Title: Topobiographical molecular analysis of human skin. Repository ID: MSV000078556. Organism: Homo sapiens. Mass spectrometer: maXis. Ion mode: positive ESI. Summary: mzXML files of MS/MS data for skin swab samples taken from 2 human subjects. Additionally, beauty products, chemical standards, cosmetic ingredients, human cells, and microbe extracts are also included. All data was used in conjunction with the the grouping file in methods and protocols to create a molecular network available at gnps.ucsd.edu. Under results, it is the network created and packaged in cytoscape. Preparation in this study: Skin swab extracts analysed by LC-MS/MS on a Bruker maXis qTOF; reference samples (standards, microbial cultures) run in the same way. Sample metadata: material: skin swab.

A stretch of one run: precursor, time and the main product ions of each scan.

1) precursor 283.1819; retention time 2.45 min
99.041	29
108.052	30
109.102	29
119.085	30
139.069	30
144.115	35
149.054	36
151.113	32
163.074	33
187.086	36
203.117	32
205.984	30
208.083	33
211.097	32
223.108	35
229.064	41
229.131	30
264.157	33
265.139	100
267.041	33
268.080	65
281.137	88

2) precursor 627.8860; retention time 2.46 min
110.071	45
129.102	26
156.075	30
181.106	40
187.108	34
221.072	25
253.095	32
265.142	24
283.153	100
284.150	33
313.163	30
334.179	24
365.140	36
365.195	26
390.719	24
402.702	25
411.710	41
412.195	28
480.220	31
551.293	36
579.288	28
626.307	25

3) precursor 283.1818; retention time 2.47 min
97.103	32
105.067	33
107.086	41
111.075	39
133.100	39
141.069	35
171.016	33
179.067	32
185.818	32
193.085	32
199.038	36
210.035	41
227.078	33
228.070	43
236.079	64
244.068	33
251.086	100
265.140	90
266.139	39
268.075	38
281.090	33
281.132	55

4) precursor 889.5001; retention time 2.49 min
111.042	11
123.082	6
126.100	7
133.064	8
159.111	6
165.094	7
183.116	9
193.085	10
201.127	9
211.113	8
217.123	10
229.125	8
247.133	35
265.142	100
266.146	26
283.157	17
427.194	7
428.200	6
445.205	39
446.209	21
447.227	11
467.191	6

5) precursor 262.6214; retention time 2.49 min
106.895	9
121.067	9
123.084	9
123.117	9
133.064	9
151.042	10
158.096	9
170.114	10
175.004	9
193.085	23
201.136	9
203.146	11
205.091	10
227.158	10
229.122	9
244.090	10
246.159	9
247.134	13
251.086	40
260.091	14
260.186	20
261.109	100

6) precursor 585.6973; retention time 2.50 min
110.072	61
129.104	81
138.063	80
187.106	69
199.069	72
203.068	80
217.079	69
228.169	78
244.131	63
265.148	56
267.119	59
283.155	70
325.162	56
337.101	94
338.106	74
352.153	100
481.739	63
546.063	56
569.891	67
579.978	78
580.285	61
580.596	70

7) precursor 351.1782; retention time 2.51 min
108.056	89
120.087	96
127.037	77
130.064	85
137.058	85
161.054	85
165.088	77
190.122	100
193.079	100
213.083	96
213.115	77
240.087	92
260.137	96
264.161	92
278.053	89
279.081	100
280.098	89
290.180	100
310.114	96
341.149	96
342.167	92
349.210	89

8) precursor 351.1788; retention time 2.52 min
103.053	75
120.078	86
129.985	75
133.088	89
135.077	75
140.037	75
142.124	82
151.037	79
155.068	79
155.085	79
166.002	82
167.074	100
172.130	82
207.103	96
209.116	86
210.116	82
216.118	96
250.078	86
274.151	93
289.050	79
301.119	100
306.170	93

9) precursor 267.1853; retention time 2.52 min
102.045	50
115.054	57
135.080	48
137.039	43
139.041	43
149.069	52
167.054	57
184.061	48
184.142	52
192.071	54
195.050	52
209.115	50
213.130	59
213.167	50
229.004	61
229.124	48
231.136	46
238.101	50
245.047	46
259.092	48
265.105	98
265.139	100

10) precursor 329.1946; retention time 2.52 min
105.035	16
107.049	100
108.053	11
115.058	15
131.049	15
144.058	13
145.067	13
149.060	65
149.095	19
157.065	9
173.062	21
185.096	12
203.109	17
215.106	18
233.080	17
233.124	12
240.111	10
250.078	14
257.113	14
275.123	12
283.119	11
327.181	10

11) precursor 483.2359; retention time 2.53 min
103.053	48
163.077	41
205.039	46
219.016	45
248.050	41
250.080	71
265.050	41
265.105	45
268.108	41
281.088	43
324.115	41
332.005	41
335.099	43
341.072	41
347.094	41
376.109	52
406.116	45
466.212	46
480.171	80
480.688	100
481.159	66
481.205	48

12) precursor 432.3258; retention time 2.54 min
131.071	4
133.086	42
177.111	30
221.137	13
265.161	4
309.191	6
327.201	6
397.250	4
415.253	100
416.256	18

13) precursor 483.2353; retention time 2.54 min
122.041	38
137.061	100
159.082	40
171.001	37
179.073	37
189.060	37
209.062	38
212.086	40
236.166	37
239.117	40
250.074	83
253.084	45
253.168	47
281.130	38
297.108	62
298.116	53
315.123	90
316.129	43
338.240	55
339.111	83
480.766	42
481.321	38

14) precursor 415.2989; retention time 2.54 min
107.043	9
125.004	10
133.087	100
134.086	9
136.107	10
173.069	10
177.111	36
188.091	9
204.139	9
219.127	10
219.162	12
221.142	20
223.147	9
236.117	10
252.065	10
265.162	18
265.202	10
284.193	10
286.177	9
327.199	12
351.091	15
371.226	15

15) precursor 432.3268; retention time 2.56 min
133.086	42
134.089	12
151.040	7
172.133	6
175.088	6
177.080	7
177.113	22
221.138	9
226.108	8
233.084	9
239.151	7
261.100	6
273.102	7
293.011	6
309.191	14
327.202	15
328.219	8
371.222	13
415.253	100
416.252	32
417.257	17
429.195	10

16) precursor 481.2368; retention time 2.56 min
122.035	27
123.039	14
124.041	11
137.060	100
161.058	11
236.085	11
238.063	14
251.124	10
255.098	9
265.085	12
277.115	23
284.101	9
285.107	11
297.113	26
298.115	16
309.113	12
315.123	65
316.119	20
327.118	10
337.104	13
451.167	14
463.168	13

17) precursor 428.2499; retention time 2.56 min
104.106	100
120.078	27
129.105	30
133.081	31
144.086	36
168.047	32
181.049	30
184.073	92
194.132	35
213.118	32
225.106	31
226.107	46
245.147	30
261.051	28
271.180	34
275.092	30
279.144	31
289.161	35
327.111	28
383.159	28
410.196	34
425.219	34

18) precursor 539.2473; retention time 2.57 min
105.073	26
155.009	21
187.089	21
195.078	21
207.129	21
219.009	32
225.112	32
243.127	26
253.092	22
253.161	24
281.136	26
283.144	37
287.133	22
291.122	23
297.104	21
301.018	21
335.142	23
337.107	100
338.185	21
457.219	21
498.499	35
503.888	25

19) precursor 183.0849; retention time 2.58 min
95.049	11
123.044	100
124.046	8
125.023	5
140.046	19
155.071	33
156.074	5
181.050	4

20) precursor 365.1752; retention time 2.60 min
123.013	9
123.042	11
133.084	10
141.069	9
141.093	9
146.076	10
149.057	17
150.067	17
152.963	9
168.086	12
189.071	10
195.978	10
202.067	9
209.112	14
231.054	10
231.148	11
234.124	100
235.127	15
243.097	17
276.116	11
327.093	9
337.209	10

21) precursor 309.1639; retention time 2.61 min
99.045	20
147.085	23
159.120	24
177.125	24
185.055	38
226.095	24
234.086	100
235.092	46
245.063	22
252.102	35
263.002	24
265.066	22
275.112	24
275.199	23
278.110	36
281.087	21
284.206	27
290.129	23
291.159	21
293.213	23
294.180	21
307.114	22

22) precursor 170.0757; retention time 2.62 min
97.066	15
98.959	22
99.043	15
107.086	17
109.066	27
112.014	38
116.071	19
124.990	15
125.095	16
126.028	15
127.038	58
128.043	15
130.048	15
143.026	17
144.008	19
148.020	15
151.012	35
151.093	16
153.094	16
155.035	100
155.104	21
161.042	17

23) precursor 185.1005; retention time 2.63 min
95.051	7
110.036	11
111.042	9
113.963	6
121.100	6
125.059	39
127.039	13
139.037	11
139.111	4
141.958	10
153.054	83
154.061	42
155.066	12
159.967	6
165.088	5
170.056	100
171.058	5
183.095	5

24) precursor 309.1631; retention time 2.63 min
94.960	45
124.087	51
147.080	45
163.110	74
165.025	51
188.159	45
205.069	51
206.158	51
207.068	47
207.109	74
209.108	74
218.122	47
221.083	53
224.108	57
234.088	100
235.089	58
238.147	49
248.180	75
269.048	55
289.097	51
307.104	77
307.157	58

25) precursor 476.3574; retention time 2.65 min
133.086	22
177.113	15
221.136	12
265.161	6
283.174	5
327.204	5
353.215	5
371.222	5
415.255	10
441.265	5
459.279	100
460.282	22
461.285	9

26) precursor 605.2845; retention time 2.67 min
98.973	26
156.008	27
214.998	24
219.018	27
222.119	26
231.103	33
249.116	62
250.119	59
251.118	36
252.126	30
266.142	34
267.119	75
269.131	43
337.112	26
365.135	100
443.233	39
495.157	33
499.986	27
521.680	33
602.202	35
602.712	87
603.226	80

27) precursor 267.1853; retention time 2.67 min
115.054	12
116.062	8
128.063	6
129.069	5
141.070	5
159.079	7
187.076	7
189.091	5
219.100	4
231.100	6
249.112	100
250.115	16

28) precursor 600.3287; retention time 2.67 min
159.079	5
187.074	7
204.078	5
205.088	7
206.089	5
249.111	100
250.113	16
251.127	6
267.122	50
268.124	5
521.178	6

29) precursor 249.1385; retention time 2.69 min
115.055	100
116.059	68
128.061	51
129.070	72
131.048	51
139.054	42
141.070	41
155.052	49
157.062	36
159.078	55
161.097	67
171.080	46
173.057	45
187.073	85
188.074	49
189.094	66
205.087	45
216.076	53
219.093	51
221.076	46
221.114	51
229.074	57

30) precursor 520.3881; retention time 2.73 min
115.053	7
133.086	30
177.113	14
186.069	6
219.101	15
221.136	18
265.163	11
283.175	6
309.191	7
337.107	6
353.209	7
415.259	9
459.273	12
503.305	100
504.309	38
505.314	7
506.304	4

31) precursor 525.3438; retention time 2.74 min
113.062	29
139.081	34
149.061	29
177.117	29
181.048	76
186.119	32
196.106	32
219.105	29
261.109	29
265.143	29
268.083	79
268.264	36
281.135	100
313.090	41
321.140	34
337.101	91
420.655	32
505.312	61
506.274	34
507.308	34
511.247	34
522.943	32

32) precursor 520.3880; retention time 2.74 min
133.085	32
151.041	14
173.084	11
177.109	34
221.140	24
257.160	9
265.167	12
271.104	9
279.164	9
281.134	20
309.195	11
337.104	14
344.093	10
353.210	20
415.245	13
416.254	11
459.277	11
477.535	11
498.491	11
503.304	100
504.310	45
505.312	16

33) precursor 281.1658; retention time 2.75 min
117.090	47
121.025	69
122.029	36
123.040	56
124.054	39
139.060	39
153.084	36
159.077	36
165.087	47
167.017	41
168.049	37
171.151	46
175.046	41
181.047	36
211.108	44
233.044	41
236.101	44
238.196	44
244.154	42
251.130	66
272.166	37
279.126	100

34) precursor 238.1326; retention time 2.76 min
103.054	11
120.080	100
121.084	12
163.077	7
166.085	17
189.086	4
192.102	54
193.104	8
219.104	6
220.101	4

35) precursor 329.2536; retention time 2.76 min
105.033	20
109.062	8
109.102	10
112.086	11
116.070	12
123.026	11
134.906	8
140.046	9
149.059	100
175.115	11
210.104	10
228.992	10
268.069	9
283.134	11
283.221	10
293.217	17
294.179	10
295.139	10
301.108	10
302.096	8
312.193	14
327.233	14

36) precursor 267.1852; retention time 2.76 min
140.121	26
141.091	28
147.013	25
151.081	29
161.100	27
164.017	25
172.084	24
187.116	31
189.022	24
193.075	24
193.116	25
207.105	25
209.149	38
211.045	25
228.072	27
238.005	26
239.117	27
245.162	31
251.128	28
258.095	35
265.103	100
265.139	94

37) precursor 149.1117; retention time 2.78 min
105.032	28
105.067	7
107.049	100
108.053	17
116.052	6
119.046	5
137.997	7

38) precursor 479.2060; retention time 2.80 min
137.059	8
140.047	5
153.053	9
171.064	6
181.049	100
182.052	11
231.062	14
241.075	7
245.081	4
249.072	5
283.079	6
325.091	5
477.130	5

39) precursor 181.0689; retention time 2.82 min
95.013	16
97.066	19
108.023	46
109.104	16
110.036	21
122.062	20
123.008	20
123.047	17
123.082	30
125.061	19
131.976	19
134.062	17
137.055	38
140.063	22
141.959	20
147.087	16
151.054	16
153.053	100
154.052	20
159.968	16
171.066	54
179.063	20

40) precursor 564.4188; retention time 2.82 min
133.085	23
177.111	9
265.160	5
266.161	5
289.164	5
305.106	5
309.186	7
310.194	7
320.179	5
337.105	22
338.104	14
338.689	5
339.112	6
353.216	7
365.133	15
366.138	7
397.242	6
459.264	10
547.333	100
548.337	18
548.387	6
549.338	5

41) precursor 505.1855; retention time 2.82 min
121.100	24
127.039	29
151.054	26
164.114	26
176.118	22
177.054	23
191.146	40
192.140	25
209.152	100
215.026	23
243.031	22
243.155	22
246.168	26
257.147	24
279.082	34
283.148	39
296.079	24
339.121	24
340.030	26
409.118	23
426.084	23
503.120	28

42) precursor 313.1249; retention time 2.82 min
105.033	49
116.067	6
149.059	100
150.065	8
151.039	53
152.040	14
153.042	10
166.094	7
169.007	6
169.049	13
183.145	7
187.080	7
208.138	7
209.120	15
215.081	9
249.110	8
251.068	6
252.166	11
272.166	7
277.136	6
286.056	6
295.082	14

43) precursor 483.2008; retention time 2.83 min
137.058	10
151.038	14
153.062	9
171.063	10
181.050	100
182.049	10
201.136	10
210.996	8
231.065	19
232.064	11
234.086	9
241.087	8
256.131	9
265.142	10
325.093	9
343.101	9
402.665	9
404.174	9
443.164	9
453.913	10
467.045	8
481.235	13

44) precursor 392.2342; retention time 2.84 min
160.060	29
172.060	41
173.072	10
177.091	7
183.077	7
186.076	7
188.057	18
189.064	16
190.067	10
191.055	7
195.119	7
212.095	12
225.105	8
238.091	8
251.050	7
257.118	7
260.151	100
261.152	33
283.114	8
330.106	7
341.138	10
376.178	7

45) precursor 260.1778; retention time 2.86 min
95.049	28
119.031	52
120.043	28
125.094	69
139.075	33
140.034	28
141.086	30
160.061	100
161.064	30
171.101	41
172.059	53
186.141	30
187.089	30
188.061	43
193.036	31
201.110	32
207.141	44
215.041	35
221.038	31
225.092	30
227.129	51
245.137	69

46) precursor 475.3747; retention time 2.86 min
97.023	65
109.027	65
137.059	65
162.025	68
166.073	68
175.078	71
195.108	97
207.049	65
210.038	97
213.153	88
219.101	88
235.096	74
237.112	100
275.131	100
277.075	94
297.147	65
315.172	85
343.116	74
357.182	68
421.218	68
473.154	68
473.413	74

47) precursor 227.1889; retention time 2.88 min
99.078	10
105.071	9
107.085	12
109.102	77
110.107	11
121.100	21
123.080	39
127.074	14
127.111	36
131.085	9
133.100	24
137.097	18
149.133	23
151.077	11
151.111	100
167.141	11
169.121	35
173.132	12
191.142	35
207.140	11
209.153	94
210.156	25

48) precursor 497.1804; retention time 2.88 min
151.038	8
153.055	12
154.059	11
167.070	10
171.110	8
181.049	100
181.092	8
182.052	16
185.122	8
199.062	10
227.166	8
251.182	8
267.155	26
297.102	9
325.090	20
337.107	47
338.106	26
343.100	33
344.104	9
373.080	8
391.741	8
495.180	16

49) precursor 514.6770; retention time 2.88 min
95.051	8
129.105	9
132.099	11
137.059	12
143.116	13
151.038	12
171.110	17
177.055	8
181.052	15
195.072	14
247.126	10
267.156	100
268.160	48
269.082	11
271.098	29
291.173	9
356.230	10
415.655	9
446.514	10
467.171	10
479.162	13
497.176	17

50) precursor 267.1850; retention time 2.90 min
115.056	21
129.057	43
133.025	21
135.033	21
141.093	27
149.062	21
150.093	21
161.097	21
162.985	29
164.111	21
167.072	27
182.105	60
184.104	62
186.100	22
187.076	24
191.108	32
219.092	30
224.132	28
236.068	21
249.112	100
249.147	42
265.139	36

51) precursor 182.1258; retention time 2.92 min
107.070	17
154.076	4
163.133	100
164.135	7

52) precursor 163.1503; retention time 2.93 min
89.060	15
92.021	5
100.991	5
101.097	29
103.053	6
105.034	35
107.070	100
108.072	9
109.074	5
119.054	6
119.106	5
125.098	5
128.061	7
131.047	9
131.068	6
133.054	5
135.049	5
135.084	5
142.066	5
145.016	5
158.982	5
160.075	9

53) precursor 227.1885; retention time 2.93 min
93.070	11
105.070	11
109.101	100
119.083	12
121.102	11
123.081	25
125.097	34
127.111	92
128.114	15
133.101	25
135.081	17
139.113	17
147.114	12
149.131	25
151.111	72
153.091	13
167.142	18
169.122	25
173.132	21
191.144	41
209.153	87
210.156	14

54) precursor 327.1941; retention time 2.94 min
103.057	12
107.071	40
119.087	12
122.036	9
133.066	9
135.082	8
137.059	19
147.005	9
151.042	10
163.076	22
163.132	100
175.122	8
175.151	7
215.137	7
223.008	8
232.107	11
283.120	12
286.282	14
293.204	8
295.135	10
301.137	9
325.194	15

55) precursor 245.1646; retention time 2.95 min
91.056	5
112.988	6
124.087	6
125.028	6
125.096	100
126.099	6
135.081	12
141.095	6
155.103	6
156.888	6
171.101	59
172.104	10
175.068	6
189.112	55
190.111	10
191.114	7
207.135	12
219.087	7
223.127	6
227.128	55
228.135	8
237.101	8

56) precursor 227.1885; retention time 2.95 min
97.065	10
99.043	9
105.071	8
109.101	50
121.102	15
123.080	23
123.116	10
124.084	8
125.094	21
127.074	16
127.111	41
133.102	10
151.110	73
152.114	9
167.142	15
169.121	17
173.131	22
189.116	11
191.141	30
209.154	100
210.155	10
225.148	9

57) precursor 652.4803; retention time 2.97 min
133.087	11
151.044	8
161.061	11
192.046	7
207.141	7
223.062	7
230.119	7
283.146	7
285.135	7
299.864	7
309.078	8
337.105	100
338.109	9
339.176	8
362.072	8
393.187	8
440.831	7
473.287	8
569.202	8
635.379	85
636.392	28
637.402	13

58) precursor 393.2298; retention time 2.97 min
111.008	24
121.069	26
136.056	25
162.103	25
182.049	24
185.111	25
190.855	28
191.149	24
206.089	28
213.066	28
213.896	27
221.095	25
223.038	25
227.085	26
233.078	100
264.135	43
265.079	25
273.154	25
301.315	26
321.183	25
365.200	27
391.159	34

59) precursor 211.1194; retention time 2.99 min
103.052	17
105.034	16
120.059	8
121.063	15
122.070	8
131.050	9
132.055	10
145.028	13
147.043	11
149.059	33
150.032	10
150.064	10
151.112	8
153.054	8
153.090	9
177.054	74
178.059	10
181.086	7
182.056	9
182.088	8
191.071	27
209.081	100

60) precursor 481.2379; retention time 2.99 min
122.036	27
137.060	100
146.031	10
167.071	8
179.085	9
194.073	20
205.064	8
210.066	15
222.067	12
225.088	11
234.070	8
239.073	8
265.086	9
267.157	8
277.081	15
285.114	41
297.112	52
298.116	12
315.118	12
327.120	14
421.164	45
433.167	11

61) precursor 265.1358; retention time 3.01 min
102.045	15
115.055	38
117.069	11
128.062	19
145.063	17
147.043	24
155.058	17
157.027	10
173.059	91
174.058	21
175.040	12
187.076	10
190.062	52
203.069	13
205.086	100
206.090	17
209.118	15
217.085	59
218.088	10
223.097	17
247.096	10
265.138	18

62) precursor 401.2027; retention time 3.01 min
156.056	23
167.070	56
173.069	29
205.086	25
207.066	29
208.051	17
217.086	83
219.082	17
234.066	19
235.072	19
247.095	39
265.087	17
272.151	34
319.093	21
330.113	32
331.115	48
339.121	26
351.120	56
352.124	17
371.150	28
383.148	100
384.152	34

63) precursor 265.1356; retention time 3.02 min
102.045	8
115.054	22
117.068	8
128.062	19
130.042	10
145.063	22
147.044	10
173.059	78
174.065	16
187.076	8
190.061	33
203.070	22
205.086	100
206.089	10
207.141	9
209.117	15
217.085	37
219.098	8
223.098	9
235.096	14
249.119	9
249.147	15
